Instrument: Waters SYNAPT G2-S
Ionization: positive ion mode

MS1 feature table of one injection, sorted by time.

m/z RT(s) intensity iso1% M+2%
635.499 908 1.4e4 - -
605.547 911 3.3e4 37 -
719.521 911 3.1e4 47 -
341.304 911 2.5e4 - -
645.539 911 2.4e4 - -
681.601 911 1.3e4 - -
906.258 914 1.8e5 85 72
451.450 914 8.7e3 - -
310.311 917 1.3e5 19 -
594.588 917 6.5e4 41 -
616.567 917 5.3e4 41 -
328.321 917 3.9e4 24 -
721.593 917 2.6e4 52 -
661.534 920 3.3e4 39 -
383.317 920 3.2e4 - -
677.510 920 2.9e4 44 94
737.566 920 1.5e4 - -
633.540 920 1.4e4 - -
692.654 920 1.3e4 - -
775.591 920 1.3e4 59 -
732.646 920 1.2e4 - -
759.607 920 9.8e3 - -
850.783 920 9.2e3 - -
777.615 920 8.8e3 - -
656.582 923 2.7e4 50 -
682.599 923 2.0e4 40 -
687.550 923 1.7e4 44 -
593.551 923 1.1e4 - -
409.331 923 1.1e4 - -
684.646 923 9.4e3 - -
789.605 926 1.9e4 53 -
773.623 926 1.5e4 55 -
768.670 926 1.1e4 - -
876.799 926 1.1e4 - -
708.612 926 9.0e3 - -
273.258 931 1.2e4 - -
902.815 931 1.1e4 - -
668.653 934 1.1e4 - -
716.651 934 1.0e4 - -
607.565 937 4.3e4 42 -
648.627 937 8.8e3 - -
647.556 940 2.4e4 - -
901.688 940 2.1e4 - -
885.710 940 1.9e4 - -
880.754 940 1.0e4 81 -
878.816 946 3.2e4 - -
705.540 946 2.3e4 45 -
715.582 946 1.9e4 53 -
731.558 946 1.8e4 51 -
841.678 946 1.1e4 - -
815.666 946 1.1e4 65 -
857.664 946 1.0e4 64 -
1054.297 949 3.2e5 104 100
904.832 949 3.6e4 55 -
689.566 949 2.9e4 47 -
684.612 949 2.5e4 50 -
479.481 949 2.3e4 - -
411.347 949 2.2e4 - -
741.599 949 2.1e4 51 -
757.574 949 1.9e4 56 -
736.644 949 1.9e4 51 -
632.633 949 1.8e4 - -
710.628 949 1.8e4 50 -
505.497 949 1.5e4 - -
672.625 949 1.3e4 - -
930.846 952 3.3e4 64 -
783.587 952 1.7e4 - -
762.658 952 1.5e4 - -
721.477 952 1.3e4 61 -
817.644 952 1.2e4 - -
855.700 952 1.1e4 - -
305.157 952 1.1e4 - -
871.680 952 9.1e3 - -
703.581 952 9.1e3 - -
719.555 952 8.3e3 - -
729.598 955 2.4e4 47 -
745.575 955 2.0e4 49 -
724.643 955 1.9e4 51 -
829.684 955 1.3e4 - -
956.863 955 1.2e4 - -
883.682 955 9.9e3 59 -
849.623 955 9.5e3 - -
867.699 955 9.4e3 65 -
383.330 955 8.8e3 - -
149.060 959 1.8e5 - -
237.083 959 3.7e4 - -
750.659 959 3.6e4 50 -
755.614 959 3.6e4 52 -
771.589 959 3.4e4 56 -
859.681 959 1.3e4 - -
415.256 959 1.3e4 - -
828.691 959 1.1e4 - -
360.362 963 3.3e4 - -
776.675 963 2.7e4 51 -
676.657 963 1.2e4 - -
519.513 963 1.2e4 - -
355.071 966 5.6e4 35 -
906.846 966 5.4e4 - -
717.598 966 4.0e4 47 -
733.571 966 3.2e4 47 -
797.605 966 2.7e4 50 -
781.630 966 2.4e4 52 -
493.497 966 1.8e4 36 -
635.596 966 1.6e4 51 -
576.410 966 1.6e4 - -
505.425 966 1.3e4 - -
743.615 969 8.8e4 50 -
738.660 969 8.1e4 47 -
759.589 969 7.6e4 46 -
932.862 969 4.6e4 - -
712.644 969 3.3e4 48 -
439.377 969 2.4e4 - -
661.611 969 1.8e4 - -
333.334 969 1.6e4 - -
823.620 969 9.3e3 - -
873.697 969 9.2e3 - -
764.674 972 1.7e5 45 -
769.630 972 1.6e5 47 -
785.605 972 1.6e5 47 18
958.877 972 2.4e4 - -
842.704 972 2.0e4 - -
863.638 972 1.8e4 59 -
465.392 972 1.8e4 - -
843.699 972 1.8e4 51 36
869.710 972 1.2e4 - -
491.409 972 1.2e4 - -
425.398 972 1.0e4 - -
796.708 972 9.9e3 - -
361.365 972 9.5e3 - -
911.708 972 9.2e3 - -
790.690 975 1.4e5 46 -
795.646 975 1.1e5 49 -
811.620 975 1.0e5 50 -
519.440 975 8.4e4 35 -
731.613 975 3.3e4 52 -
726.659 975 3.2e4 52 -
747.587 975 2.6e4 48 -
649.612 975 2.2e4 45 -
620.436 975 1.4e4 - -
752.675 978 1.5e5 46 -
757.630 978 1.3e5 45 -
773.605 978 9.4e4 48 20
533.529 978 6.6e4 41 -
429.089 978 4.5e4 43 -
281.052 978 3.8e4 - -
311.164 978 1.9e4 - -
371.228 978 1.7e4 - -
675.628 978 1.6e4 - -
453.393 978 1.5e4 - -
545.456 978 1.4e4 - -
223.064 978 1.3e4 - -
897.741 978 8.4e3 - -
783.646 981 2.1e5 47 -
507.440 981 1.9e5 31 -
799.621 981 1.8e5 46 -
163.075 981 9.6e4 12 -
105.034 981 6.9e4 - -
507.512 981 5.1e4 35 -
701.493 981 4.0e4 43 -
816.704 981 3.9e4 57 -
837.636 981 2.7e4 54 -
821.661 981 2.6e4 54 -
479.408 981 2.4e4 33 -
856.720 981 2.0e4 76 36
899.709 981 2.0e4 - -
559.544 981 1.9e4 - -
150.063 981 1.7e4 - -
877.654 981 1.5e4 55 -
367.334 981 1.4e4 - -
255.231 981 1.4e4 - -
287.237 981 1.1e4 - -
861.680 981 1.0e4 - -
439.413 981 9.7e3 - -
778.690 984 3.0e5 46 -
809.662 984 9.9e4 50 -
825.635 984 8.6e4 50 -
928.663 984 2.1e4 - -
831.646 984 2.0e4 61 -
371.054 984 1.5e4 - -
847.671 984 1.1e4 - -
810.722 984 1.1e4 - -
304.300 984 1.1e4 - -
227.201 984 9.9e3 - -
804.705 988 1.5e5 51 -
740.675 988 1.4e5 46 -
745.630 988 1.0e5 46 -
761.603 988 8.1e4 44 -
467.409 988 7.9e4 27 -
332.330 988 6.2e4 - -
663.627 988 4.6e4 45 -
1079.866 988 1.4e4 69 -
766.690 991 5.9e5 46 -
771.646 991 4.4e5 43 -
787.620 991 3.5e5 42 -
493.424 991 1.4e5 31 -
830.721 991 3.7e4 59 -
521.528 991 2.3e4 48 -
851.652 991 2.3e4 - -
835.677 991 2.2e4 - -
689.643 991 2.1e4 - -
547.544 991 2.0e4 - -
845.664 991 1.1e4 - -
824.739 991 1.0e4 - -
887.709 991 8.9e3 - -
409.382 991 8.4e3 - -
792.706 994 1.3e6 45 -
797.661 994 7.4e5 43 -
813.636 994 5.1e5 46 -
917.698 994 8.6e4 55 -
977.797 994 3.3e4 58 -
891.676 994 2.4e4 60 -
453.430 994 1.1e4 - -
818.721 998 7.0e5 48 -
547.471 998 4.3e5 31 -
788.893 998 3.9e5 58 -
823.677 998 3.6e5 50 -
839.652 998 3.1e5 52 -
754.691 998 1.9e5 48 11
896.769 998 1.6e5 - -
759.646 998 1.3e5 47 12
481.424 998 1.0e5 32 -
775.619 998 9.7e4 46 18
901.725 998 7.9e4 58 -
311.258 998 6.4e4 20 -
870.751 998 4.5e4 - -
879.742 998 4.2e4 - -
677.643 998 3.2e4 48 -
875.706 998 2.6e4 58 -
884.754 998 1.6e4 - -
905.686 998 1.5e4 63 -
703.659 998 1.4e4 50 -
993.764 998 1.2e4 - -
920.701 998 9.6e3 - -
780.706 1001 9.7e5 43 -
509.455 1001 5.5e5 26 4
785.661 1001 5.3e5 48 -
801.635 1001 4.2e5 41 15
844.737 1001 1.4e5 56 -
849.693 1001 6.6e4 59 -
865.666 1001 5.8e4 56 -
341.018 1001 1.7e4 - -
806.722 1004 1.5e6 43 -
535.471 1004 7.6e5 29 -
811.677 1004 7.0e5 46 -
827.652 1004 5.0e5 52 17
533.456 1004 7.8e4 34 -
561.559 1004 7.3e4 38 -
965.836 1004 2.2e4 67 -
1021.802 1004 2.0e4 67 -
479.445 1004 1.0e4 - -
559.472 1004 9.9e3 - -
832.738 1007 5.7e5 49 13
837.692 1007 2.5e5 50 15
195.036 1007 2.1e5 5 -
853.666 1007 2.1e5 53 19
561.487 1007 2.0e5 33 -
535.544 1007 6.2e4 41 -
299.258 1007 4.2e4 20 -
927.661 1007 3.9e4 - -
116.968 1007 3.7e4 - -
134.979 1007 1.9e4 - -
587.575 1007 1.7e4 - -
369.351 1007 1.7e4 - -
325.273 1007 1.6e4 - -
327.290 1007 1.2e4 - -
467.445 1007 9.6e3 - -
297.242 1007 8.7e3 - -
768.706 1010 6.3e5 45 10
495.441 1010 5.3e5 27 4
773.662 1010 3.3e5 45 11
789.636 1010 2.3e5 49 16
858.753 1010 7.7e4 55 -
863.709 1010 3.3e4 59 -
879.682 1010 2.9e4 59 -
691.658 1010 2.8e4 49 -
589.517 1010 1.6e4 - -
587.502 1010 1.3e4 - -
717.674 1010 1.1e4 - -
808.252 1020 2.8e6 46 -
813.203 1020 1.1e6 47 -
829.168 1020 7.1e5 50 -
535.149 1020 6.5e5 32 -
573.142 1020 4.3e4 43 -
832.237 1020 3.3e4 - -
507.136 1020 3.0e4 34 -
818.229 1020 2.7e4 - -
793.231 1020 1.6e4 - -
839.149 1020 1.5e4 - -
834.251 1023 2.3e6 52 -
839.204 1023 8.5e5 52 -
855.168 1023 6.6e5 47 -
860.251 1023 5.6e5 50 -
561.149 1023 2.0e5 34 -
865.204 1023 1.9e5 51 -
881.167 1023 1.7e5 50 -
299.078 1023 5.2e4 18 -
993.271 1023 2.0e4 66 -
533.135 1023 1.7e4 - -
399.010 1023 1.6e4 - -
325.078 1023 1.5e4 - -
587.150 1023 1.4e4 - -
350.043 1023 1.2e4 - -
767.232 1023 1.2e4 - -
507.172 1023 1.1e4 - -
502.805 1023 1.0e4 - -
771.182 1023 9.6e3 - -
886.250 1026 7.0e4 56 -
589.237 1026 6.7e4 - -
663.053 1026 6.5e4 58 -
891.204 1026 2.4e4 67 -
907.168 1026 2.4e4 61 -
495.178 1026 1.6e4 - -
801.157 1026 1.5e4 - -
705.076 1026 1.2e4 - -
719.257 1026 8.7e3 - -
822.259 1029 3.5e6 51 -
523.157 1029 1.7e6 33 5
796.259 1029 1.6e6 48 10
900.258 1029 1.1e6 53 -
827.211 1029 1.0e6 53 -
843.174 1029 8.9e5 47 -
801.211 1029 5.0e5 49 11
601.157 1029 4.1e5 36 -
817.175 1029 3.9e5 45 16
905.211 1029 2.4e5 59 -
921.175 1029 2.2e5 56 -
931.230 1029 7.4e4 - -
563.236 1029 3.6e4 44 -
912.251 1029 1.3e4 68 -
263.079 1029 1.2e4 - -
187.941 1029 1.1e4 - -
848.259 1033 3.8e6 53 -
549.156 1033 1.9e6 33 -
874.259 1033 1.3e6 55 -
853.210 1033 1.1e6 48 -
869.176 1033 8.2e5 50 -
575.157 1033 7.3e5 34 -
879.211 1033 3.6e5 50 -
895.175 1033 2.7e5 53 -
313.085 1033 2.1e5 18 -
339.085 1033 7.9e4 21 -
1033.239 1033 7.1e4 65 25
653.177 1033 3.4e4 - -
1049.203 1033 2.2e4 67 -
709.170 1033 1.5e4 - -
340.813 1033 9.5e3 - -
810.266 1036 1.5e6 48 10
815.218 1036 5.4e5 50 11
831.182 1036 3.7e5 50 17
836.266 1039 3.1e6 50 -
537.164 1039 1.7e6 29 5
862.266 1039 1.4e6 49 -
841.219 1039 1.1e6 49 -
563.164 1039 1.0e6 34 -
857.183 1039 7.5e5 46 -
867.219 1039 4.4e5 51 -
883.184 1039 3.5e5 51 -
589.164 1039 1.3e5 39 -
327.092 1039 3.3e4 22 -
926.259 1039 3.2e4 68 -
819.234 1039 1.8e4 - -
509.186 1039 9.1e3 - -
245.079 1039 9.0e3 - -
369.129 1042 2.8e5 - -
888.265 1042 2.8e5 53 -
893.218 1042 9.3e4 57 -
909.184 1042 8.0e4 61 -
914.266 1042 3.4e4 - -
535.185 1042 1.6e4 - -
615.163 1042 9.5e3 - -
551.171 1046 3.5e6 33 5
850.273 1046 3.5e6 53 -
876.273 1046 3.0e6 52 -
577.171 1046 2.7e6 33 -
824.273 1046 2.4e6 49 11
902.272 1046 2.2e6 54 12
603.172 1046 1.5e6 33 -
855.226 1046 9.1e5 49 -
871.189 1046 7.6e5 49 -
829.225 1046 7.0e5 48 12
845.190 1046 5.8e5 46 16
907.225 1046 4.9e5 57 -
923.190 1046 4.0e5 55 -
265.093 1046 2.7e4 - -
617.251 1046 2.6e4 - -
833.241 1046 2.0e4 - -
1061.251 1046 1.8e4 - -
247.093 1046 1.2e4 - -
881.226 1049 6.8e5 50 -
897.189 1049 5.3e5 54 -
341.099 1049 3.8e4 - -
653.178 1049 3.3e4 - -
629.170 1049 2.5e4 49 -
838.280 1052 9.4e5 49 11
591.250 1052 6.8e4 - -
928.273 1052 6.8e4 63 -
933.226 1052 2.4e4 - -
949.190 1052 2.3e4 - -
255.078 1052 1.0e4 - -
864.280 1055 1.1e6 52 -
